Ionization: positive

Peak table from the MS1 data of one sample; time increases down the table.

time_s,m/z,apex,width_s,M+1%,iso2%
309,651.256,4.7e1,3,-,-
309,209.150,4.2e1,3,-,-
309,184.983,1.4e2,26,-,-
309,140.991,9.0e1,11,-,-
309,601.257,4.4e1,4,-,-
310,133.975,4.2e1,15,-,-
311,292.006,5.9e1,3,-,-
311,231.973,4.4e1,4,-,-
312,158.960,1.3e2,139,-,-
312,140.951,1.1e2,23,-,-
312,137.963,6.0e1,23,-,-
313,141.957,9.9e1,45,-,-
313,617.251,8.8e1,5,-,-
313,140.995,6.5e1,5,-,-
314,384.142,9.1e1,2,-,-
314,204.084,7.1e1,4,-,-
314,524.015,5.3e1,2,-,-
314,400.135,4.7e1,5,-,-
314,238.092,4.3e1,4,-,-
315,440.058,1.2e2,4,-,-
315,536.011,8.2e1,3,-,-
315,188.108,5.7e1,4,-,-
315,538.014,5.3e1,4,-,-
315,238.087,4.1e1,4,-,-
315,487.115,1.9e2,4,42,-
315,339.066,1.3e2,3,-,-
315,481.184,1.3e2,4,27,-
315,335.055,1.1e2,6,22,-
315,539.100,7.2e1,7,23,-
316,537.102,1.7e2,6,-,-
316,501.128,4.9e1,2,-,-
316,519.143,4.7e1,4,-,-
316,783.299,1.7e2,4,-,-
316,799.293,1.2e2,3,48,-
316,317.043,4.6e1,7,-,-
317,191.140,6.2e1,3,-,-
317,114.959,5.0e1,3,-,-
317,839.318,4.9e1,3,-,-
318,182.959,5.8e1,16,-,-
318,463.172,5.4e1,5,-,-
321,137.965,5.4e1,2,-,-
321,114.957,4.1e1,3,-,-
322,615.141,1.2e2,3,-,-
322,695.106,5.6e1,4,-,-
322,541.175,5.2e1,4,-,-
322,592.169,1.2e2,4,39,-
322,443.043,1.0e2,3,-,-
323,592.177,1.1e2,5,42,-
323,159.064,4.2e1,3,-,-
324,128.951,4.4e1,59,-,-
326,149.021,5.3e1,18,-,-
327,871.315,7.8e1,6,-,-
327,225.146,7.7e1,3,-,-
328,207.136,9.8e1,4,-,-
328,575.169,6.0e1,6,-,-
329,117.959,1.7e2,371,-,-
331,139.986,7.4e1,43,-,-
331,186.978,5.8e1,5,-,-
334,147.934,7.3e1,6,-,-
335,125.964,6.3e1,65,-,-
337,601.260,6.7e1,5,-,-
338,207.151,5.9e1,5,-,-
338,178.988,5.0e1,55,-,-
338,229.136,6.6e1,3,-,-
339,207.156,7.9e1,5,-,-
339,575.161,4.6e1,6,-,-
339,551.118,9.6e1,5,33,41
339,373.036,6.1e1,5,-,-
340,603.272,1.6e2,3,39,-
340,145.953,9.3e1,60,-,-
340,697.256,4.8e1,3,-,-
341,207.062,4.8e1,9,-,-
342,369.112,8.7e1,4,-,-
342,154.965,7.9e1,129,-,-
342,457.199,6.6e1,3,-,-
342,186.967,9.2e1,7,-,-
342,139.986,7.1e1,14,-,-
343,809.316,7.4e1,4,-,-
343,114.957,4.3e1,23,-,-
343,541.180,4.1e1,4,56,-
345,133.974,4.4e1,26,-,-
347,140.995,6.9e1,4,-,-
348,335.053,4.7e1,7,-,-
349,171.148,5.7e1,5,-,-
349,192.048,1.7e2,3,-,-
349,241.194,6.9e1,4,-,-
350,186.970,1.0e2,8,-,-
350,182.960,6.2e1,29,-,-
353,736.300,8.7e1,4,-,-
354,513.044,9.2e1,4,-,-
354,335.054,5.5e1,6,-,-
354,737.076,6.0e1,4,-,-
355,547.130,9.8e1,3,-,-
355,1236.773,5.9e1,2,85,-
355,739.074,4.5e1,3,-,-
355,635.268,1.7e2,4,46,-
355,1237.017,9.0e1,4,39,-
355,140.990,8.9e1,8,-,-
355,141.956,8.0e1,31,-,-
355,1237.522,6.0e1,4,-,-
356,182.959,6.3e1,15,-,-
358,231.970,4.6e1,3,-,-
358,459.122,1.6e2,4,-,-
358,218.101,1.5e2,3,22,-
358,545.047,1.3e2,4,-,-
358,451.070,1.2e2,4,39,-
358,538.027,1.1e2,4,-,-
358,489.126,1.1e2,3,-,-
358,138.126,9.8e1,2,-,-
358,532.035,9.7e1,3,-,-
358,414.156,7.7e1,4,26,-
358,371.983,6.2e1,4,-,-
358,552.026,6.1e1,5,38,-
358,573.039,5.5e1,3,-,-
358,687.923,4.6e1,3,-,-
359,292.028,1.4e2,3,18,54
359,459.117,1.3e2,5,33,-
359,456.077,1.3e2,4,31,-
359,202.122,1.2e2,4,-,-
359,547.048,5.7e1,4,-,-
359,231.975,5.2e1,3,-,-
359,550.029,8.7e1,7,-,-
359,252.107,8.6e1,7,-,-
359,326.100,7.2e1,6,-,-
360,543.190,4.9e1,6,-,-
361,140.994,6.9e1,9,-,-
361,101.965,7.1e1,75,-,-
363,147.930,7.5e1,7,-,-
363,177.053,5.1e1,4,-,-
365,599.118,7.0e1,4,-,-
366,111.518,4.4e1,6,-,-
366,149.021,4.2e1,37,-,-
369,575.164,6.3e1,5,42,-
369,128.950,4.1e1,19,-,-
370,186.973,9.1e1,5,-,-
370,397.035,5.1e1,5,-,-
371,177.051,5.8e1,13,-,-
373,140.992,8.6e1,18,-,-
374,186.980,5.0e1,6,-,-
376,133.974,4.3e1,61,-,-
377,140.951,1.2e2,202,-,-
377,141.957,8.1e1,17,-,-
377,677.269,6.9e1,3,-,-
379,599.118,1.5e2,4,-,-
379,179.104,1.2e2,3,-,-
379,161.094,9.0e1,5,-,-
379,737.139,6.9e1,2,-,-
379,207.096,6.8e1,4,-,-
379,189.088,6.7e1,3,11,-
379,163.110,6.7e1,4,-,-
379,410.982,5.9e1,3,-,-
379,363.098,4.9e1,3,-,-
379,600.114,4.8e1,3,-,-
380,191.140,1.1e2,4,-,-
380,408.983,9.3e1,3,-,-
380,631.263,8.1e1,4,44,-
380,601.118,6.7e1,6,36,28
380,395.034,6.0e1,3,-,-
380,421.174,5.2e1,3,-,-
380,114.960,4.2e1,6,-,-
381,101.965,6.7e1,9,-,-
381,693.269,1.2e2,3,36,20
382,114.956,4.4e1,10,-,-
385,147.931,8.1e1,6,-,-
385,177.052,5.5e1,26,-,-
386,101.965,7.2e1,416,-,-
387,559.195,5.7e1,8,-,-
389,147.932,8.8e1,114,-,-
389,142.986,4.3e1,14,-,-
391,191.139,4.4e1,5,-,-
392,140.994,7.4e1,21,-,-
392,186.972,9.8e1,13,-,-
393,182.959,6.0e1,15,-,-
394,399.035,1.0e2,3,-,-
398,663.255,9.6e1,4,-,-
398,137.963,7.7e1,133,-,-
398,422.164,5.6e1,4,-,-
398,178.989,5.5e1,18,-,-
399,647.264,6.2e1,3,-,-
400,493.082,1.1e2,4,-,-
400,141.957,6.0e1,5,-,-
400,335.053,4.7e1,3,-,-
400,149.023,4.1e1,35,-,-
400,206.063,7.0e1,4,-,-
400,317.045,4.5e1,4,-,-
403,125.964,6.2e1,180,-,-
403,138.978,1.2e2,134,-,-
403,186.981,6.5e1,8,-,-
404,147.932,9.1e1,21,-,-
408,139.986,6.8e1,84,-,-
409,140.989,8.8e1,4,-,-
414,178.988,5.8e1,31,-,-
415,579.152,4.1e1,6,-,-
415,140.990,7.8e1,3,-,-
417,149.931,8.1e1,118,-,-
417,149.020,4.4e1,8,-,-
419,114.957,4.5e1,28,-,-
419,149.929,7.9e1,7,-,-
419,182.961,6.5e1,32,-,-
421,177.052,5.8e1,70,-,-
